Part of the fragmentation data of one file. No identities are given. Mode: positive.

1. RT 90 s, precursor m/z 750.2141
178.0503; 746 / 204.0845; 42 / 206.0450; 66 / 224.0564; 118 / 225.8556; 45 / 240.0024; 41 /
247.0703; 46 / 247.1211; 48 / 263.0669; 107 / 265.0819; 1000 / 275.0665; 48 / 283.0599; 48 /
293.0770; 358 / 328.0818; 126 / 415.1123; 315 / 460.1351; 336 / 468.1291; 668 / 517.4246; 50 /
555.1612; 78 / 610.1688; 523 / 750.2182; 397

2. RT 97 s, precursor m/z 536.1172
200.0330; 31 / 202.0471; 89 / 216.0641; 17 / 246.0376; 383 / 299.0609; 35 / 317.9700; 23 /
318.0130; 31 / 318.0829; 22 / 334.9064; 19 / 352.0788; 91 / 396.0680; 105 / 490.1170; 21 /
492.1272; 58 / 500.1834; 16 / 536.1177; 1000

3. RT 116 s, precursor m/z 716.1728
166.0498; 97 / 261.0503; 76 / 312.0506; 41 / 314.0654; 90 / 316.0816; 177 / 325.0591; 40 /
326.0663; 123 / 341.0771; 59 / 342.0610; 68 / 352.0476; 107 / 369.0726; 167 / 536.1311; 42 /
546.1135; 62 / 564.1249; 1000 / 688.1761; 66 / 716.1743; 394

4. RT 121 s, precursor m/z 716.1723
166.0500; 96 / 178.0501; 42 / 261.0508; 94 / 308.0554; 58 / 312.0503; 52 / 314.0659; 103 /
316.0816; 210 / 326.0660; 132 / 341.0775; 76 / 342.0611; 77 / 352.0453; 132 / 369.0719; 140 /
536.1313; 40 / 546.1157; 70 / 564.1252; 1000 / 688.1783; 59 / 716.1727; 384

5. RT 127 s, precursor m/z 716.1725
166.0497; 58 / 178.0504; 46 / 261.0501; 84 / 280.0605; 45 / 308.0561; 44 / 312.0501; 44 /
313.0581; 51 / 314.0659; 80 / 316.0812; 181 / 326.0659; 103 / 341.0771; 72 / 342.0618; 84 /
352.0442; 144 / 369.0701; 135 / 546.1139; 81 / 564.1252; 1000 / 716.1742; 385

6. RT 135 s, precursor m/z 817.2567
178.0503; 54 / 277.1183; 108 / 328.0821; 46 / 330.0973; 1000 / 498.1502; 42 / 650.1980; 105

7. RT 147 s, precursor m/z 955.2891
168.0659; 42 / 178.0501; 871 / 206.0459; 42 / 275.1025; 52 / 277.1184; 957 / 277.1487; 47 /
328.0822; 201 / 329.0895; 55 / 427.1509; 194 / 468.1286; 1000 / 498.1495; 191 / 567.1943; 103 /
648.1816; 129 / 788.2242; 90 / 815.2370; 63 / 955.2833; 40

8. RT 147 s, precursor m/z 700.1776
166.0500; 61 / 261.0521; 78 / 308.0550; 48 / 314.0658; 87 / 316.0813; 173 / 326.0661; 107 /
341.0768; 62 / 342.0623; 76 / 352.0448; 131 / 369.0723; 147 / 548.1312; 1000 / 672.1829; 71 /
700.1777; 359

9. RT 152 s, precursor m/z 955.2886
178.0501; 720 / 275.1028; 50 / 277.1184; 1000 / 328.0818; 190 / 329.0895; 51 / 427.1502; 165 /
468.1291; 859 / 498.1510; 198 / 567.1974; 94 / 648.1825; 94 / 788.2296; 93 / 815.2394; 59

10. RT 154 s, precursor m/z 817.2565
178.0501; 114 / 277.1183; 339 / 328.0819; 43 / 330.0973; 1000 / 498.1507; 146 / 650.1971; 99

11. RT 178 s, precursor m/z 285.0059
117.0575; 143 / 143.0733; 138 / 225.9686; 955 / 239.0003; 55 / 267.9792; 1000

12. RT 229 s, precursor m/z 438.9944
95.0605; 102 / 300.0131; 48 / 342.9274; 67 / 395.9531; 1000 / 438.9955; 141

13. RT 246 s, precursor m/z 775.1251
194.0453; 181 / 207.9756; 43 / 222.0400; 246 / 233.0556; 46 / 237.0025; 57 / 261.0509; 151 /
289.0695; 53 / 299.0549; 106 / 316.0814; 77 / 327.0504; 58 / 371.0875; 1000 / 373.1043; 56 /
422.0134; 372 / 440.0240; 870 / 468.0194; 337 / 580.0704; 66 / 608.0661; 69 / 635.0761; 135

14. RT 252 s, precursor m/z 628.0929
178.0502; 1000 / 318.0974; 112 / 442.0389; 82 / 488.0454; 714 / 628.0920; 159

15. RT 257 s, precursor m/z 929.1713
139.0393; 60 / 168.0656; 48 / 178.0502; 1000 / 206.0458; 43 / 223.0713; 56 / 239.0000; 91 /
263.0659; 42 / 283.0600; 47 / 295.0612; 44 / 328.0817; 271 / 329.0883; 73 / 444.0381; 427 /
468.1291; 789 / 469.1324; 54 / 470.1361; 47 / 472.0322; 84 / 594.0700; 85 / 639.0921; 184 /
789.1239; 185

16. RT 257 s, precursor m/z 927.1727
139.0396; 53 / 168.0657; 43 / 178.0501; 1000 / 206.0456; 48 / 223.0714; 84 / 237.0023; 79 /
263.0663; 45 / 295.0602; 51 / 328.0818; 289 / 329.0909; 51 / 442.0396; 421 / 468.1291; 861 /
470.0345; 113 / 523.1357; 58 / 592.0718; 99 / 637.0929; 168 / 787.1245; 187

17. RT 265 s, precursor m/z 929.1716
168.0657; 51 / 178.0502; 367 / 223.0713; 54 / 255.0653; 46 / 265.0498; 58 / 283.0598; 128 /
301.0712; 205 / 328.0818; 156 / 468.1291; 1000 / 469.1321; 83 / 470.1348; 49 / 594.0712; 46 /
789.1292; 80 / 929.1612; 48

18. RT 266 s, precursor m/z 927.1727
178.0501; 324 / 283.0602; 111 / 301.0706; 212 / 328.0813; 120 / 468.1290; 1000 / 787.1247; 86 /
927.1752; 48

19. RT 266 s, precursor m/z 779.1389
178.0501; 1000 / 239.0001; 41 / 318.0973; 80 / 373.1031; 136 / 444.0378; 184 / 472.0331; 55 /
639.0912; 77

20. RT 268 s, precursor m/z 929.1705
178.0501; 542 / 265.0493; 42 / 283.0600; 101 / 301.0706; 211 / 328.0813; 137 / 444.0388; 157 /
468.1290; 1000 / 469.1333; 67 / 470.1339; 75 / 594.0667; 43 / 789.1247; 118 / 929.1705; 74

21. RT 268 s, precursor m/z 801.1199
123.0434; 46 / 178.0506; 143 / 212.0080; 201 / 268.9525; 48 / 291.9816; 51 / 318.1039; 61 /
318.1434; 78 / 340.0811; 86 / 466.0210; 87 / 516.1177; 52 / 661.0740; 512 / 797.8815; 56 /
801.1195; 1000

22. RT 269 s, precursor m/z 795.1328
166.0500; 84 / 178.0502; 1000 / 318.0970; 98 / 373.1027; 185 / 444.0388; 151 / 472.0346; 45 /
489.0599; 103 / 584.0851; 40 / 612.0833; 54 / 629.1075; 41

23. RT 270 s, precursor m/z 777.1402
178.0500; 1000 / 237.0023; 42 / 318.0973; 95 / 373.1030; 142 / 442.0397; 183 / 470.0345; 50 /
637.0931; 74

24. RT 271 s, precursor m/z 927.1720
178.0501; 1000 / 206.0451; 56 / 223.0714; 45 / 237.0023; 104 / 263.0662; 65 / 328.0815; 194 /
329.0891; 59 / 442.0396; 581 / 468.1289; 648 / 470.0344; 101 / 592.0717; 84 / 637.0934; 78 /
787.1242; 139 / 927.1730; 72

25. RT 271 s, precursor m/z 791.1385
166.0500; 177 / 178.0501; 222 / 328.0817; 61 / 330.0974; 1000 / 331.1011; 47 / 444.0386; 63

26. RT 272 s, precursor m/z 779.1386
178.0501; 1000 / 318.0972; 93 / 373.1032; 133 / 444.0379; 182 / 472.0330; 56 / 639.0914; 85

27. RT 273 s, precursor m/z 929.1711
178.0501; 1000 / 206.0452; 53 / 223.0715; 44 / 239.0000; 92 / 263.0661; 55 / 295.0600; 43 /
328.0815; 186 / 329.0887; 65 / 442.0283; 46 / 444.0378; 545 / 468.1289; 640 / 469.1311; 42 /
472.0327; 89 / 594.0700; 79 / 639.0916; 90 / 789.1228; 141 / 929.1709; 84

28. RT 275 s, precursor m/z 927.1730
178.0502; 1000 / 206.0447; 57 / 223.0714; 53 / 224.0557; 45 / 237.0025; 102 / 263.0684; 57 /
328.0820; 207 / 329.0895; 56 / 442.0399; 602 / 468.1293; 731 / 470.0351; 105 / 592.0732; 90 /
637.0922; 97 / 787.1245; 149 / 927.1736; 81

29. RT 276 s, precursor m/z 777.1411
178.0501; 1000 / 237.0031; 53 / 318.0970; 97 / 373.1040; 166 / 442.0400; 212 / 470.0340; 62 /
637.0916; 93

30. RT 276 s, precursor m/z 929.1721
178.0502; 1000 / 223.0717; 61 / 224.0553; 53 / 239.0007; 88 / 263.0664; 59 / 295.0597; 49 /
328.0816; 162 / 329.0883; 60 / 442.0269; 44 / 444.0381; 613 / 468.1290; 655 / 469.1325; 50 /
472.0351; 95 / 594.0677; 96 / 639.0909; 83 / 789.1255; 150 / 929.1735; 103

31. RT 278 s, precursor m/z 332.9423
220.9835; 133 / 222.9815; 156 / 289.8997; 44 / 301.8998; 1000 / 332.9417; 67

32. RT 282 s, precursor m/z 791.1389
178.0502; 160 / 328.0825; 67 / 330.0974; 1000 / 331.1009; 51 / 444.0383; 222 / 472.0339; 59 /
639.0920; 68

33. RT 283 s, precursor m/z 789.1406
178.0502; 156 / 328.0816; 67 / 330.0975; 1000 / 442.0397; 212 / 470.0349; 55 / 637.0943; 82

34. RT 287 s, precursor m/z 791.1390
178.0502; 147 / 328.0816; 61 / 330.0974; 1000 / 331.1005; 46 / 444.0381; 179 / 472.0336; 47 /
639.0916; 84

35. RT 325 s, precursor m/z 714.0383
138.0553; 174 / 158.0840; 80 / 166.0500; 1000 / 169.0521; 58 / 207.9759; 69 / 209.9741; 122 /
237.0024; 222 / 239.0002; 246 / 246.9866; 74 / 248.9839; 63 / 249.9684; 43 / 292.0081; 187 /
294.0058; 182 / 502.9892; 87 / 513.9619; 63 / 530.9873; 55

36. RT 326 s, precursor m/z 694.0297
138.0553; 187 / 158.0839; 85 / 166.0500; 1000 / 169.0522; 41 / 207.9759; 95 / 233.9915; 45 /
237.0023; 313 / 246.9865; 157 / 247.9708; 68 / 292.0081; 351 / 500.9929; 51 / 511.9624; 42

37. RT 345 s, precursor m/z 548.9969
131.0733; 135 / 158.0839; 764 / 169.0524; 211 / 207.9760; 544 / 209.9737; 506 / 209.9919; 155 /
211.9895; 155 / 221.9915; 296 / 223.9893; 283 / 237.0023; 1000 / 239.0002; 970 / 247.9706; 268 /
249.9685; 295 / 250.9999; 48 / 265.9813; 99 / 267.9788; 91 / 292.9919; 55 / 295.0126; 100 /
297.0058; 131 / 320.9878; 77 / 323.0037; 555 / 325.0007; 556 / 531.9697; 98 / 548.9983; 43

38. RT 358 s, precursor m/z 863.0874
143.0731; 101 / 158.0838; 166 / 166.0502; 156 / 168.0656; 133 / 178.0501; 444 / 193.0613; 524 /
195.0769; 112 / 206.0449; 113 / 207.9758; 523 / 208.0606; 147 / 209.9740; 549 / 209.9917; 91 /
211.9898; 103 / 221.0559; 1000 / 221.9914; 83 / 223.0716; 260 / 223.9896; 78 / 237.0026; 297 /
239.0002; 296 / 264.9973; 81 / 279.0904; 93 / 291.0899; 83 / 358.0078; 117 / 360.0046; 135 /
385.0191; 202 / 387.0161; 201 / 430.0403; 248 / 432.0385; 325

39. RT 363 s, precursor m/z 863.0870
143.0733; 79 / 158.0838; 119 / 166.0499; 148 / 168.0657; 164 / 178.0501; 344 / 193.0612; 471 /
195.0770; 111 / 206.0448; 87 / 207.9759; 464 / 208.0607; 130 / 209.9741; 468 / 209.9918; 86 /
211.9895; 99 / 221.0558; 1000 / 221.9916; 60 / 223.0717; 273 / 237.0027; 307 / 239.0003; 276 /
264.9967; 79 / 266.9945; 71 / 279.0897; 107 / 291.0881; 64 / 358.0067; 116 / 360.0054; 118 /
385.0180; 159 / 387.0163; 177 / 430.0398; 307 / 432.0383; 311

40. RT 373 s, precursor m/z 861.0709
85.0396; 70 / 143.0732; 51 / 166.0500; 98 / 178.0501; 167 / 193.0615; 238 / 207.9761; 174 /
209.9735; 83 / 209.9914; 50 / 221.0559; 1000 / 223.0718; 257 / 237.0021; 77 / 264.9960; 47 /
267.0889; 70 / 275.0550; 50 / 318.1212; 42 / 329.0767; 149 / 348.0054; 49 / 359.0861; 138 /
385.0177; 78 / 386.0990; 62 / 387.0143; 96 / 430.0406; 258 / 432.0376; 214 / 443.1229; 91 /
566.0530; 51 / 568.0564; 70 / 650.0846; 74 / 652.0832; 63

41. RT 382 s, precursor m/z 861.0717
85.0398; 117 / 143.0729; 47 / 163.0392; 111 / 166.0500; 115 / 178.0499; 305 / 193.0612; 243 /
207.9762; 156 / 209.9734; 134 / 209.9917; 55 / 221.0559; 1000 / 223.0716; 440 / 250.0855; 62 /
266.0814; 329 / 267.0892; 734 / 279.0894; 105 / 306.1003; 51 / 346.0075; 457 / 348.0054; 468 /
358.0073; 114 / 360.0042; 120 / 385.0194; 264 / 387.0160; 264 / 413.0108; 47 / 428.0228; 83 /
429.0299; 75 / 430.0396; 653 / 431.0349; 104 / 432.0380; 583

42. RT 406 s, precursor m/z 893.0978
143.0734; 46 / 148.0397; 183 / 166.0500; 214 / 169.0499; 131 / 178.0503; 146 / 193.0612; 238 /
198.0763; 115 / 207.9760; 161 / 209.9739; 170 / 209.9914; 55 / 211.9899; 54 / 221.0558; 1000 /
221.9921; 64 / 223.0713; 375 / 223.9892; 86 / 264.9980; 63 / 266.9945; 61 / 358.0072; 51 /
360.0054; 65 / 385.0186; 292 / 387.0163; 268 / 430.0399; 512 / 432.0380; 542

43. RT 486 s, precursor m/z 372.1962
241.1012; 69 / 268.2636; 261 / 269.2670; 1000 / 322.1593; 133 / 324.1744; 62 / 354.1858; 100 /
372.1960; 642

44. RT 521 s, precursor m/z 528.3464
86.0966; 104 / 104.1071; 1000 / 125.0000; 54 / 184.0736; 131 / 528.3460; 151

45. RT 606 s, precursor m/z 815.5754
86.0965; 161 / 125.0001; 49 / 146.9819; 63 / 184.0736; 1000 / 185.0772; 132 / 632.5108; 43 /
756.5012; 66

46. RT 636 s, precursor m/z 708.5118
327.0774; 83 / 383.1406; 292 / 439.2031; 536 / 495.2661; 1000 / 551.3291; 548 / 607.3908; 676 /
663.4542; 580

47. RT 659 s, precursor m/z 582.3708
327.0783; 417 / 397.1565; 250 / 467.2344; 296 / 537.3138; 1000

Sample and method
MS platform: Q Exactive
Preparation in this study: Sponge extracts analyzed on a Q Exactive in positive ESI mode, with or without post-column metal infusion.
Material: sponge extract
Method: positive mode, no metal infusion
Data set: 06102022 QE pos-mode
MassIVE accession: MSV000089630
